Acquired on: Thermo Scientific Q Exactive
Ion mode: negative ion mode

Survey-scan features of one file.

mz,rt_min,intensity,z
280.978,15.16,3.1e5,-
731.011,15.16,3.1e5,-
833.483,15.16,3.1e5,-
149.055,15.16,2.0e5,-
996.986,15.16,1.3e5,-
141.048,15.17,2.4e5,-
238.994,15.17,2.4e5,-
534.993,15.17,2.3e5,-
511.025,15.17,2.1e5,-
636.492,15.17,1.6e5,-
142.966,15.17,1.4e5,-
885.963,15.18,3.1e5,-
587.475,15.18,2.6e5,-
82.003,15.18,2.6e5,-
140.985,15.18,2.5e5,-
472.003,15.18,1.9e5,-
141.052,15.18,1.7e5,-
292.003,15.18,1.6e5,-
669.979,15.18,1.3e5,-
763.963,15.18,7.4e4,-
340.990,15.18,6.9e4,-
512.986,15.19,3.1e5,-
740.978,15.19,2.1e5,-
884.955,15.19,1.5e5,-
927.466,15.19,1.2e5,2
553.987,15.20,4.4e5,2
224.999,15.20,1.6e5,-
874.987,15.20,1.4e5,-
967.966,15.20,1.4e5,-
672.970,15.20,1.3e5,-
942.996,15.20,1.3e5,-
662.998,15.20,1.2e5,-
594.989,15.21,4.1e5,-
470.024,15.21,2.7e5,-
904.983,15.21,2.4e5,-
628.477,15.21,2.2e5,-
721.958,15.21,2.2e5,-
504.970,15.21,2.1e5,-
803.961,15.21,2.0e5,-
676.993,15.21,1.3e5,-
203.032,15.21,1.2e5,-
389.005,15.21,9.9e4,-
524.994,15.21,5.1e4,-
427.300,15.21,4.6e4,-
586.973,15.22,4.2e5,-
658.975,15.22,3.8e5,1
82.003,15.22,2.1e5,-
576.972,15.22,1.5e5,-
412.991,15.22,1.5e5,-
802.952,15.22,1.5e5,-
457.182,15.22,1.2e5,-
513.487,15.22,1.2e5,-
344.813,15.22,1.1e5,-
120.016,15.22,3.4e5,-
114.936,15.22,3.1e5,-
635.991,15.22,2.4e5,-
606.970,15.22,2.2e5,-
375.178,15.22,1.5e5,-
186.038,15.22,1.5e5,-
688.973,15.22,1.5e5,-
720.949,15.22,1.4e5,-
263.148,15.22,1.3e5,-
318.068,15.22,1.0e5,-
131.044,15.22,4.3e4,-
598.954,15.23,3.2e5,-
197.048,15.23,2.7e5,-
647.971,15.23,1.7e5,-
181.087,15.23,1.5e5,-
345.219,15.23,1.4e5,-
494.969,15.23,1.3e5,-
267.090,15.23,1.2e5,-
180.931,15.23,1.2e5,-
505.471,15.23,1.2e5,-
524.966,15.23,1.2e5,-
140.008,15.23,1.1e5,-
104.035,15.23,9.3e4,-
483.965,15.23,4.8e4,-
307.997,15.24,3.7e5,-
299.006,15.24,2.8e5,-
167.065,15.24,2.7e5,1
201.020,15.24,2.5e5,-
137.027,15.24,1.5e5,-
352.212,15.24,1.3e5,-
183.013,15.24,1.2e5,-
729.973,15.24,1.1e5,-
508.963,15.24,9.3e4,-
425.004,15.24,8.0e4,-
692.938,15.24,4.6e4,-
774.939,15.24,4.4e4,-
118.051,15.25,1.9e5,-
116.934,15.25,1.9e5,-
360.989,15.25,1.7e5,-
227.004,15.25,1.3e5,-
381.009,15.25,1.3e5,-
638.946,15.25,1.3e5,-
215.015,15.25,1.2e5,-
283.028,15.25,1.2e5,-
82.003,15.25,1.2e5,-
463.969,15.25,1.0e5,-
117.001,15.25,9.7e4,-
245.097,15.25,8.2e4,-
786.921,15.25,6.5e4,-
180.037,15.26,4.1e5,1
166.983,15.26,3.6e5,-
185.076,15.26,1.7e5,-
265.074,15.26,1.5e5,-
156.998,15.26,1.2e5,-
118.041,15.26,1.2e5,-
101.006,15.26,9.4e4,-
258.047,15.26,9.3e4,-
248.986,15.26,7.1e4,-
219.175,15.26,7.0e4,-
340.050,15.26,6.1e4,-
426.960,15.26,6.1e4,-
330.999,15.26,5.3e4,-
346.011,15.26,4.5e4,-
105.989,15.27,3.0e5,-
516.950,15.27,2.2e5,-
434.948,15.27,2.1e5,-
104.035,15.27,1.6e5,-
388.021,15.27,1.4e5,-
227.087,15.27,1.1e5,-
98.975,15.27,1.1e5,-
99.038,15.27,1.0e5,-
180.932,15.27,9.5e4,-
278.986,15.27,8.7e4,-
155.027,15.27,8.4e4,-
103.956,15.27,8.2e4,-
262.877,15.27,7.9e4,-
93.046,15.27,7.8e4,-
344.958,15.27,5.6e4,-
704.918,15.27,5.1e4,-
536.946,15.27,4.4e4,-
116.928,15.28,3.5e5,-
137.036,15.28,6.1e4,-
138.987,15.28,5.6e4,-
167.983,15.28,4.7e4,-
305.191,15.29,2.3e5,-
100.010,15.29,2.0e5,-
235.181,15.29,1.2e5,-
343.001,15.29,1.1e5,-
365.031,15.29,7.4e4,-
123.048,15.29,7.1e4,-
338.998,15.29,5.7e4,-
178.983,15.29,5.1e4,-
395.174,15.29,4.9e4,-
135.971,15.29,4.9e4,-
197.993,15.29,4.6e4,-
493.985,15.29,4.5e4,-
258.986,15.30,1.7e5,-
135.045,15.30,9.7e4,-
150.001,15.30,5.9e4,-
557.953,15.30,5.6e4,-
257.015,15.30,5.2e4,-
181.053,15.30,5.1e4,-
162.893,15.30,4.8e4,-
136.051,15.30,4.6e4,-
389.290,15.30,4.6e4,-
412.966,15.30,4.5e4,-
475.949,15.30,4.4e4,-
94.030,15.30,4.3e4,-
142.007,15.30,4.2e4,-
140.999,15.31,3.0e5,-
101.010,15.31,8.0e4,-
173.957,15.31,5.8e4,-
474.940,15.31,3.9e4,-
147.946,15.32,2.7e5,-
154.947,15.32,2.5e5,-
278.000,15.32,1.6e5,-
232.979,15.32,1.2e5,-
242.994,15.32,1.1e5,-
158.989,15.32,9.6e4,-
330.988,15.32,6.1e4,-
137.024,15.32,5.1e4,-
200.023,15.32,4.9e4,-
123.025,15.32,4.5e4,-
260.998,15.33,2.2e5,-
235.953,15.33,2.0e5,-
149.944,15.33,1.4e5,-
313.930,15.33,1.2e5,-
141.045,15.33,7.9e4,-
355.978,15.33,7.3e4,-
392.938,15.33,6.7e4,-
162.939,15.33,5.4e4,-
232.924,15.33,5.3e4,-
135.945,15.33,3.9e4,-
247.104,15.33,3.8e4,-
224.165,15.34,4.2e5,1
101.981,15.34,3.4e5,-
140.997,15.34,2.5e5,-
352.945,15.34,2.5e5,-
98.975,15.34,1.2e5,-
141.123,15.34,6.4e4,-
556.943,15.34,5.1e4,-
320.047,15.34,5.0e4,-
244.993,15.34,4.6e4,-
178.972,15.34,4.0e4,-
270.942,15.35,1.9e5,-
293.999,15.35,8.3e4,-
147.962,15.35,7.3e4,-
287.977,15.35,5.4e4,-
183.069,15.35,4.5e4,-
283.023,15.35,4.2e4,-
239.039,15.36,1.0e5,-
148.970,15.36,9.3e4,-
72.009,15.36,5.7e4,-
99.926,15.37,1.2e5,-
96.960,15.37,1.1e5,-
262.955,15.37,6.9e4,-
248.071,15.37,5.0e4,-
227.201,15.37,4.3e4,-
119.947,15.37,4.1e4,-
164.978,15.37,4.0e4,-
82.003,15.37,3.8e4,-
136.052,15.38,5.0e4,-
237.952,15.38,5.0e4,-
141.123,15.38,4.3e4,-
236.952,15.39,2.7e5,-
115.040,15.39,2.6e5,1
115.920,15.39,1.3e5,-
104.035,15.39,1.3e5,-
159.939,15.39,9.3e4,-
135.971,15.39,8.9e4,-
132.923,15.39,7.9e4,-
171.957,15.39,5.1e4,-
352.006,15.39,3.8e4,-
117.928,15.40,2.4e5,-
140.999,15.40,1.3e5,-
160.935,15.40,1.0e5,-
118.927,15.40,7.3e4,-
147.023,15.40,6.5e4,-
198.965,15.40,3.9e4,-
85.999,15.41,1.7e5,-
76.970,15.41,1.6e5,-
96.976,15.41,1.5e5,-
162.960,15.41,9.7e4,-
181.088,15.41,5.4e4,-
458.909,15.41,4.7e4,-
156.944,15.41,4.5e4,-
141.036,15.42,1.7e5,-
99.926,15.42,1.6e5,-
98.975,15.42,8.1e4,-
82.003,15.42,6.6e4,-
126.860,15.42,5.2e4,-
142.012,15.44,5.5e4,-
137.024,15.44,5.0e4,-
254.961,15.44,4.5e4,-
144.045,15.45,4.0e4,-
256.236,15.45,3.8e4,-
186.103,15.45,1.1e5,-
188.939,15.45,6.8e4,-
540.912,15.45,3.8e4,-
125.899,15.47,3.7e5,-
255.233,15.47,1.8e5,-
196.073,15.47,4.1e4,-
310.935,15.48,8.6e4,-
104.035,15.49,1.0e5,-
283.264,15.49,9.4e4,-
134.973,15.49,5.3e4,-
77.015,15.49,4.3e4,-
85.999,15.50,2.2e5,-
100.985,15.50,1.3e5,-
188.905,15.50,8.4e4,-
136.052,15.50,4.7e4,-
176.044,15.51,5.4e4,-
130.060,15.51,4.1e4,-
156.998,15.53,1.0e5,-
256.995,15.53,6.4e4,-
144.975,15.54,9.3e4,-
76.970,15.57,1.6e5,-
127.897,15.58,1.9e5,-
376.906,15.59,5.5e4,-
131.090,15.59,5.4e4,-
155.065,15.61,6.0e4,-
77.015,15.63,4.2e4,-
141.040,15.65,4.9e4,-
140.965,15.66,1.4e5,-
365.051,15.67,7.8e4,1
140.997,15.68,8.0e4,-
141.004,15.69,9.4e4,-
334.896,15.69,4.1e4,-
98.975,15.72,4.7e4,-
294.903,15.73,5.8e4,-
400.867,15.73,3.9e4,-
140.998,15.75,8.0e4,-
146.908,15.76,1.1e5,-
147.022,15.76,6.4e4,-
77.015,15.76,3.9e4,-
104.035,15.78,9.0e4,-
145.970,15.78,8.5e4,-
140.998,15.79,6.1e4,-
145.050,15.81,3.8e4,-
228.931,15.83,8.0e4,-
241.012,15.83,3.9e4,-
211.882,15.84,6.8e4,-
77.015,15.84,4.5e4,-
121.014,15.84,4.3e4,-
155.065,15.86,6.9e4,-
136.892,15.89,1.4e5,-
147.022,15.89,6.6e4,-
141.069,15.91,3.8e5,-
141.036,15.94,4.4e4,-
155.065,15.95,6.2e4,-
270.003,15.99,2.2e5,-
104.035,16.01,7.8e4,-
134.894,16.02,3.9e5,-
147.023,16.02,5.0e4,-
155.065,16.05,6.3e4,-
131.035,16.08,5.5e4,-
77.015,16.08,4.8e4,-
135.895,16.08,4.5e4,-
217.836,16.12,1.4e5,-
140.964,16.14,3.8e5,-
272.883,16.15,7.2e4,-
116.972,16.15,4.4e4,-
215.837,16.16,2.9e5,-
271.998,16.16,8.9e4,-
155.065,16.16,7.0e4,-
104.035,16.17,6.8e4,-
147.023,16.17,5.2e4,-
141.070,16.19,3.0e5,-
77.015,16.19,5.5e4,-
98.972,16.20,1.3e5,-
104.035,16.21,6.5e4,-
140.963,16.26,2.9e5,-
313.931,16.26,7.0e4,-
155.065,16.28,6.8e4,-
140.964,16.30,2.5e5,-
141.071,16.30,1.3e5,-
104.035,16.32,7.4e4,-
155.065,16.34,7.9e4,-
239.039,16.37,1.7e5,1
140.963,16.38,2.2e5,-
141.070,16.38,1.9e5,-
155.065,16.38,7.6e4,-
141.070,16.46,2.1e5,-
147.023,16.50,4.2e4,-
141.070,16.52,1.9e5,-
104.035,16.54,6.3e4,-
140.963,16.57,1.6e5,-
146.908,16.66,5.4e4,-
104.035,16.67,6.0e4,-
141.070,16.70,1.6e5,-
282.957,16.70,4.5e4,-
173.957,16.70,4.4e4,-
140.963,16.75,1.5e5,-
154.940,16.75,4.3e4,-
104.035,16.76,5.6e4,-
141.070,16.77,1.4e5,-
147.022,16.77,5.2e4,-
146.908,16.78,6.0e4,-
211.882,16.79,4.7e4,-
173.957,16.81,4.6e4,-
141.069,16.82,8.3e4,-
141.070,16.83,1.4e5,-
148.970,16.83,5.4e4,-
272.883,16.87,8.3e4,-
147.023,16.88,5.0e4,-
76.970,16.89,1.7e5,-
260.975,16.90,4.2e4,-
173.957,16.93,5.0e4,-
140.964,16.97,1.3e5,-
104.035,16.97,4.8e4,-
141.070,17.03,1.2e5,-
146.908,17.10,4.9e4,-
313.931,17.14,3.2e5,-
173.957,17.15,5.4e4,-
155.062,17.18,4.7e4,-
141.070,17.21,1.1e5,-
155.063,17.21,5.2e4,-
173.957,17.25,6.5e4,-
255.107,17.28,2.6e5,1
154.939,17.28,5.4e4,-
232.924,17.28,4.5e4,-
145.042,17.29,8.5e4,-
173.031,17.30,8.4e4,-
258.082,17.31,8.5e4,-
131.035,17.31,6.3e4,-
104.035,17.31,4.6e4,-
320.047,17.32,1.6e5,-
173.957,17.32,6.9e4,-
178.059,17.32,4.0e4,-
94.951,17.33,4.0e4,-
195.086,17.34,7.2e4,-
156.077,17.35,2.1e5,-
369.198,17.36,5.3e4,-
77.015,17.36,4.9e4,-
217.057,17.38,1.0e5,-
187.128,17.38,7.3e4,-
104.035,17.38,4.4e4,-
76.970,17.40,1.9e5,-
174.101,17.41,1.2e5,-
155.065,17.41,7.5e4,-
196.994,17.43,2.5e5,-
173.031,17.43,1.1e5,-
173.176,17.43,1.0e5,-
341.191,17.44,7.2e4,1
236.100,17.44,6.9e4,-
227.101,17.45,3.0e5,-
241.086,17.45,1.1e5,-
